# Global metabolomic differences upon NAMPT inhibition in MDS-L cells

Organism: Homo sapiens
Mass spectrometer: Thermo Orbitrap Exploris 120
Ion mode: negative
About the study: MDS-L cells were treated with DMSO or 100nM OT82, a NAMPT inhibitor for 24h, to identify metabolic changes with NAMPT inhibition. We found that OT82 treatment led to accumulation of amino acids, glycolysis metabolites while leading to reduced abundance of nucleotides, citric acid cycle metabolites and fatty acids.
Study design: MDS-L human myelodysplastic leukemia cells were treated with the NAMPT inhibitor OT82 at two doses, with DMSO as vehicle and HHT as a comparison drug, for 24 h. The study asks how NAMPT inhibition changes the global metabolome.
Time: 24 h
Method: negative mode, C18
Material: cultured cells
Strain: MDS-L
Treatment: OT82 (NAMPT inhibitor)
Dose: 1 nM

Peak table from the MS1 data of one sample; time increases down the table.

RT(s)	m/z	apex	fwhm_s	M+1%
227	472.339	7.6e4	2	-
227	747.566	5.2e4	3	-
227	857.675	4.8e4	2	-
227	778.560	4.5e4	3	-
227	804.612	4.4e4	3	-
227	157.872	4.2e4	1	-
227	100.904	3.9e4	1	-
227	790.596	3.8e4	2	-
227	286.912	3.8e4	1	-
227	171.947	3.5e4	2	-
227	146.966	3.6e5	1	-
227	347.003	3.5e5	2	-
227	235.974	2.2e5	1	-
227	180.957	2.1e5	2	-
227	236.971	2.0e5	1	-
227	172.958	1.8e5	28	-
227	174.002	1.7e5	1	-
227	188.018	1.5e5	1	-
227	171.028	1.3e5	3	-
227	75.009	1.3e5	4	-
227	98.907	1.3e5	2	-
227	164.929	1.1e5	2	-
227	138.860	1.0e5	1	-
227	157.012	7.8e4	1	-
227	223.020	7.5e4	2	-
227	220.960	7.3e4	1	-
227	136.967	6.9e4	1	-
227	344.979	6.0e4	1	-
227	187.010	5.9e4	3	-
227	122.951	5.7e4	1	-
227	122.025	5.2e4	5	-
227	194.989	5.1e4	1	-
227	129.976	5.0e4	5	-
227	368.985	4.4e4	2	-
227	273.979	4.3e4	2	-
227	143.991	3.7e4	2	-
227	166.927	3.6e4	1	-
227	262.976	3.6e4	2	-
227	187.840	3.0e5	1	-
227	189.838	2.4e5	1	-
227	227.794	2.3e5	1	-
227	249.841	2.3e5	1	-
227	269.890	1.8e5	1	-
227	343.995	1.7e5	2	-
227	271.888	1.4e5	1	-
227	156.991	1.4e5	2	-
227	201.026	1.3e5	2	-
227	157.087	1.1e5	6	-
227	182.955	1.1e5	2	-
227	213.882	9.2e4	1	-
227	191.835	9.0e4	1	-
227	229.145	8.2e4	6	-
227	142.975	7.8e4	2	-
227	146.908	7.4e4	2	-
227	156.912	7.2e4	5	-
227	215.129	6.5e4	6	-
227	291.008	6.5e4	1	-
227	209.004	6.1e4	4	-
227	306.077	5.5e4	3	-
227	159.103	4.2e4	5	-
227	526.294	3.0e4	1	-
228	236.879	3.4e5	1	-
228	272.883	3.3e5	2	-
228	238.877	3.1e5	1	-
228	89.941	2.6e5	2	-
228	216.830	2.6e5	1	-
228	274.879	2.3e5	1	-
228	149.945	2.2e5	2	-
228	265.148	1.9e5	2	-
228	103.957	1.8e5	2	-
228	243.160	1.4e5	2	-
228	197.901	1.3e5	1	-
228	149.061	1.3e5	1	-
228	185.118	1.2e5	2	-
228	312.731	1.2e5	1	-
228	297.153	1.1e5	1	-
228	348.001	8.9e4	3	-
228	173.118	8.8e4	2	-
228	187.134	8.0e4	2	-
228	178.874	7.9e4	1	-
228	232.925	7.2e4	5	-
228	227.129	7.1e4	3	-
228	694.430	7.0e4	3	-
228	180.872	6.8e4	1	-
228	315.181	6.7e4	4	-
228	240.876	4.9e4	1	-
228	311.169	3.2e5	1	-
228	125.899	3.2e5	2	-
228	242.176	2.6e5	1	-
228	238.913	2.4e5	1	-
228	162.931	2.1e5	1	-
228	118.927	2.0e5	2	-
228	127.897	1.9e5	2	-
228	135.895	1.9e5	1	-
228	240.908	1.4e5	1	-
228	205.867	1.3e5	1	-
228	174.954	1.3e5	2	-
228	180.941	1.2e5	1	-
228	203.869	1.2e5	2	-
228	91.939	1.2e5	2	-
228	119.035	9.9e4	18	-
228	708.446	9.0e4	4	-
228	105.955	8.7e4	2	-
228	199.134	7.3e4	1	-
228	309.174	7.1e4	1	-
228	239.912	6.9e4	1	-
228	271.192	6.4e4	1	-
228	429.333	6.1e4	2	-
228	260.873	4.0e4	1	-
228	88.040	3.8e4	3	-
228	142.982	3.3e4	2	-
228	98.972	3.1e5	3	-
228	213.150	2.6e5	1	-
228	122.970	2.6e5	1	-
228	176.949	2.3e5	2	-
228	325.184	1.9e5	2	23
228	96.976	1.6e5	3	-
228	236.916	1.2e5	2	-
228	103.004	1.2e5	4	-
228	285.207	1.1e5	1	-
228	178.945	1.1e5	2	-
228	290.903	7.2e4	1	-
228	215.165	6.7e4	1	-
228	238.892	6.2e4	1	-
228	219.864	6.0e4	2	-
228	101.061	5.5e4	2	-
228	216.909	5.0e4	1	-
228	237.916	4.8e4	1	-
228	142.979	4.3e4	2	-
228	200.945	4.2e4	2	-
228	129.092	3.7e4	3	-
228	241.145	3.5e4	2	-
228	205.072	3.2e4	8	-
228	227.165	7.8e4	2	-
228	154.947	7.0e4	11	-
228	346.056	6.3e4	5	-
228	164.889	5.6e4	2	-
228	163.941	5.3e4	2	-
228	161.890	4.5e4	2	-
228	158.891	4.1e4	2	-
228	98.956	3.9e4	2	-
228	353.200	3.6e4	1	-
228	164.072	3.5e4	4	-
228	229.181	3.3e4	1	-
229	313.238	9.5e4	1	-
229	156.997	8.5e4	3	-
229	243.197	7.6e4	1	-
229	143.108	6.8e4	2	-
229	311.223	5.5e4	1	-
229	838.437	5.1e4	5	-
229	283.191	4.8e4	1	-
229	798.607	4.5e4	2	-
229	299.223	4.3e4	1	-
229	233.103	3.3e4	4	-
229	299.099	2.8e5	11	9
229	157.123	2.3e5	2	-
229	217.003	2.3e5	2	-
229	88.988	1.0e5	12	-
229	202.987	7.4e4	2	-
229	241.181	7.2e4	1	-
229	299.044	6.3e4	7	-
229	93.001	5.7e4	4	-
229	931.765	4.3e4	2	-
229	116.934	2.8e5	6	-
229	158.893	1.9e5	5	-
229	240.077	8.6e4	16	-
229	838.338	7.2e4	2	-
229	202.903	6.4e4	3	-
229	882.723	5.7e4	2	-
229	339.200	4.2e4	3	-
229	83.050	3.5e4	4	-
229	262.819	2.9e4	5	-
229	160.893	3.5e5	5	-
229	159.894	3.3e5	6	-
229	132.929	2.6e5	4	-
229	161.894	2.3e5	4	-
229	242.873	1.6e5	7	-
229	255.197	1.1e5	2	-
229	204.904	9.7e4	3	-
229	198.905	5.1e4	3	-
229	931.653	4.0e4	2	-
229	426.022	4.0e4	6	-
229	203.905	3.8e4	4	-
229	329.233	3.6e4	2	-
229	355.285	3.4e4	1	-
229	206.906	3.4e4	3	-
229	199.061	3.4e4	4	-
230	240.871	4.1e5	7	-
230	156.895	3.1e5	5	-
230	238.870	2.9e5	7	-
230	171.139	2.6e5	1	-
230	234.872	2.4e5	9	-
230	146.926	7.9e4	2	-
230	882.672	5.6e4	5	-
230	882.566	5.2e4	2	-
230	148.924	4.4e4	2	-
230	585.365	4.1e4	1	-
230	215.056	3.1e4	6	-
230	237.871	2.6e5	8	-
230	164.896	2.3e5	4	-
230	338.795	1.9e5	17	-
230	236.870	1.6e5	7	-
230	239.871	1.5e5	8	-
230	271.228	1.2e5	2	-
230	838.638	8.0e4	2	-
230	369.301	6.3e4	1	-
230	337.796	1.7e5	14	-
230	334.797	1.3e5	17	-
230	133.014	1.1e5	18	-
230	339.796	1.1e5	11	-
230	185.155	7.3e4	2	-
230	931.821	7.3e4	2	-
230	505.989	3.2e4	19	-
231	269.212	1.6e5	3	17
231	336.796	1.0e5	12	-
231	340.796	2.5e5	16	17
231	196.895	3.1e5	15	-
231	260.976	5.5e4	13	-
231	78.959	2.3e5	9	-
231	200.893	3.4e4	4	-
232	378.242	3.9e4	2	-
232	244.095	3.5e4	2	-
232	197.895	3.4e4	17	-
232	364.961	3.0e4	8	-
232	164.957	4.1e4	39	-
232	143.916	3.4e4	8	-
232	318.891	3.2e4	16	-
232	199.170	1.1e5	2	-
232	227.202	8.2e4	9	-
232	411.348	3.2e4	2	-
232	401.302	3.2e4	4	-
232	178.973	1.1e5	18	-
233	132.900	7.4e4	14	-
233	282.958	7.3e4	14	-
233	297.244	6.7e4	8	-
233	147.030	5.6e4	21	-
233	137.892	5.5e4	9	-
233	194.946	4.1e4	12	-
233	299.259	3.8e4	6	-
233	135.895	1.7e5	12	-
233	315.894	2.9e4	18	-
234	176.895	5.4e4	13	-
234	196.905	5.3e4	10	-
234	298.932	4.5e4	12	-
234	213.186	4.3e4	6	-
234	174.947	1.1e5	18	-
234	336.887	3.8e4	11	-
234	216.919	3.9e4	16	-
235	106.041	9.3e4	1	-
235	339.003	5.8e4	10	-
235	196.910	6.0e4	15	-
236	273.883	7.8e4	29	-
236	198.918	4.3e4	12	-
236	350.860	3.7e4	8	-
236	274.872	3.2e4	6	-
236	356.846	3.1e4	14	-
236	176.936	5.3e4	19	-
236	316.890	1.1e5	20	-
236	214.859	9.2e4	15	-
237	161.100	5.5e4	14	-
237	236.878	3.1e4	17	-
237	192.911	2.0e5	24	-
237	82.954	3.6e4	23	-
237	200.955	3.1e4	21	-
237	272.883	3.6e5	34	-
237	292.837	4.6e4	12	-
237	294.831	4.0e5	12	-
237	191.020	4.4e4	15	-
238	236.887	9.4e4	19	-
238	296.820	5.0e4	15	-
238	218.852	4.6e4	12	-
238	76.970	3.9e4	19	-
238	316.854	4.7e4	15	-
239	217.854	2.0e5	15	-
239	296.829	3.2e4	9	-
239	238.913	3.1e4	5	-
240	154.928	5.2e4	16	-
240	295.831	1.2e5	12	-
242	118.927	1.6e5	2	-
242	238.913	3.5e4	5	-
243	98.025	1.1e5	15	-
244	118.927	1.5e5	2	-
244	318.802	4.5e4	18	-
244	174.887	4.4e4	20	-
244	256.846	1.5e5	20	-
244	113.024	8.2e4	30	-
245	238.913	3.6e4	6	-
247	272.820	4.1e4	18	-
248	257.846	3.5e4	20	-
248	98.025	1.2e5	3	-
248	109.041	5.6e4	5	-
249	106.041	1.3e5	27	6
250	98.025	1.3e5	2	-
250	118.927	1.3e5	15	-
251	159.894	1.2e5	2	-
252	98.025	1.3e5	2	-
254	98.025	1.3e5	1	-
254	124.002	3.1e4	7	-
254	84.991	1.5e5	3	-
254	310.935	5.0e4	6	-
254	368.977	4.3e4	7	-
254	286.974	8.5e4	9	-
254	124.040	8.1e4	19	-
254	376.907	3.1e4	5	-
254	354.961	2.9e4	6	-
254	99.006	2.9e5	13	3
254	142.020	8.8e4	7	-
254	352.945	5.4e4	10	-
254	228.932	4.2e4	6	-
255	392.938	4.4e4	5	-
255	182.989	3.9e4	10	-
255	338.930	3.1e4	8	-
255	223.020	3.1e4	5	-
255	84.991	1.5e5	4	-
255	181.009	1.1e5	12	-
255	162.960	5.1e4	9	-
255	434.949	3.4e4	6	-
255	272.958	4.8e4	6	-
256	328.984	5.0e4	9	-
256	109.041	8.0e4	8	-
256	124.040	8.5e4	3	-
256	113.024	8.2e4	13	-
258	159.894	1.4e5	6	-
258	109.041	8.9e4	3	-
258	94.030	3.0e4	5	-
261	159.894	1.4e5	10	-
262	109.041	8.6e4	2	-
262	84.991	1.1e5	6	-
262	143.035	3.7e4	8	-
264	109.041	8.4e4	3	-
264	94.030	3.3e4	6	-
264	172.958	1.1e5	28	-
265	192.911	9.6e4	13	-
265	124.040	8.3e4	11	-
266	109.041	1.0e5	4	-
266	143.035	3.4e4	9	-
266	125.036	3.1e4	26	-
266	158.893	8.8e4	55	-
268	121.030	8.6e4	2	-
270	87.009	9.2e4	24	-
270	84.991	1.0e5	11	-
271	121.030	9.8e4	2	-
271	86.025	8.2e4	18	-
271	109.041	8.6e4	6	-
272	159.894	1.4e5	19	-
272	124.040	8.7e4	4	-
272	97.041	7.8e4	24	-
274	192.911	8.9e4	16	-
275	86.025	9.4e4	3	-
275	143.035	3.8e4	4	-
275	87.009	8.2e4	7	-
276	74.025	1.6e5	39	-
276	124.040	9.2e4	3	-
276	121.030	9.5e4	4	-
279	124.040	8.9e4	3	10
279	109.041	7.3e4	7	-
279	115.040	8.4e4	9	-
281	121.030	9.0e4	2	-
281	87.009	9.0e4	6	-
282	124.040	9.0e4	8	-
283	75.009	1.6e5	21	-
283	172.958	9.0e4	9	-
284	120.032	1.0e5	2	-
284	143.035	3.7e4	9	-
284	121.030	9.6e4	2	-
285	156.895	1.2e5	43	-
285	84.991	1.0e5	13	-
285	113.024	8.3e4	18	-
285	109.041	7.3e4	4	-
285	132.924	1.2e5	27	-
286	121.030	1.1e5	2	-
288	94.030	3.0e4	14	-
288	121.030	9.8e4	2	-
288	162.056	3.2e4	20	-
288	118.016	3.0e4	7	-
289	147.959	1.6e5	15	-
289	120.032	1.0e5	2	-
291	94.030	2.9e4	5	-
291	113.024	8.0e4	4	-
291	74.025	1.7e5	11	-
291	156.895	1.2e5	1	-
293	159.894	1.3e5	8	-
293	84.991	1.0e5	6	-
293	156.895	1.2e5	4	-
293	121.030	1.0e5	7	-
294	132.924	1.3e5	9	-
295	115.040	8.4e4	8	-
295	113.024	7.7e4	3	-
296	126.905	7.1e4	32	-
296	118.016	3.4e4	3	-
296	120.032	1.0e5	8	-
297	109.041	6.8e4	12	-
297	93.021	1.2e5	14	-
298	113.024	8.0e4	4	-
298	121.030	9.5e4	1	-
